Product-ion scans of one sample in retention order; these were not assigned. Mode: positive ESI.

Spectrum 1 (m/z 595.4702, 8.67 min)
Peak m/z:
91.0549 161.1327 173.1355 177.0339 249.1823 261.2337 343.2619 345.2796 595.4666
height:
89 85 45 93 87 114 56 124 999

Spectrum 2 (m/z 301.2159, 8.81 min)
Peak m/z:
145.0636 163.0741 175.0743 177.0883 185.0932 190.0977 191.9937 205.1217 206.1220 213.1275 216.1068 217.1162 219.1379 219.7429 220.1409 231.1395 231.1836 233.1464 245.1460 259.1719 283.2286 301.2131
height:
84 50 106 119 53 97 69 999 106 53 72 64 723 63 46 376 56 64 162 79 46 717

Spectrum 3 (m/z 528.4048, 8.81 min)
Peak m/z:
177.0894 203.1021 205.1129 245.1568 301.2125 301.6972 301.7421 302.0598 307.1741
height:
192 217 213 242 999 86 45 78 143

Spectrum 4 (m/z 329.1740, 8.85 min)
Peak m/z:
173.0571 197.1346 233.1130 243.0974 243.1351 245.1973 259.0981 265.1523 267.0689 267.1729 271.0537 271.1715 273.1820 283.1751 289.0428 301.1686 314.0834 329.1704
height:
166 197 188 206 502 322 999 116 206 148 152 197 318 148 107 851 246 399

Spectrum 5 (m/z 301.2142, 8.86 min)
Peak m/z:
162.0703 185.1365 191.1052 197.1151 199.1157 201.7642 203.0984 205.1191 205.1442 213.1217 216.1097 219.1397 227.1420 231.1361 232.1397 259.1750 301.2153
height:
47 79 182 53 79 64 148 639 39 82 77 457 83 468 53 60 999

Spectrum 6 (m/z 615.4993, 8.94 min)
Peak m/z:
109.1006 123.1209 129.0516 151.1508 175.1139 259.2109 261.2184 337.2782 353.2646 359.3398 367.3429 615.5035
height:
187 251 180 216 237 255 133 155 176 158 133 999

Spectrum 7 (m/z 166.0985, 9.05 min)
Peak m/z:
86.9867 124.0870 125.0757 148.0766 149.1040 166.0976
height:
35 702 166 33 39 999

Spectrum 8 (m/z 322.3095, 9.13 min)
Peak m/z:
110.0595 247.0714 320.2218 322.3094
height:
144 109 123 999

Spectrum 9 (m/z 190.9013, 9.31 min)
Peak m/z:
126.9949 190.9021
height:
154 999

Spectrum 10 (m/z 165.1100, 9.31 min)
Peak m/z:
107.0580 124.0853 125.0689 148.0860 165.1091
height:
43 103 22 57 999

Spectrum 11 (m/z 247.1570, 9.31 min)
Peak m/z:
107.0611 124.0859 148.0851 165.1144 189.1101 206.1377
height:
44 999 111 60 89 70

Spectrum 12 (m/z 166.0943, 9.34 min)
Peak m/z:
75.0491 120.0082 123.0809 124.0862 125.0737 148.0886 166.0961
height:
33 41 33 699 105 75 999

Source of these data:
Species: Rosmarinus officinalis
Acquired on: Maxis II qTOF
Method: Maxis II qTOF
Setting: plant zone 3
Material: leaf
Dataset: Rosmarinus officinalis - Rosemary plant - 3D molecular cartography
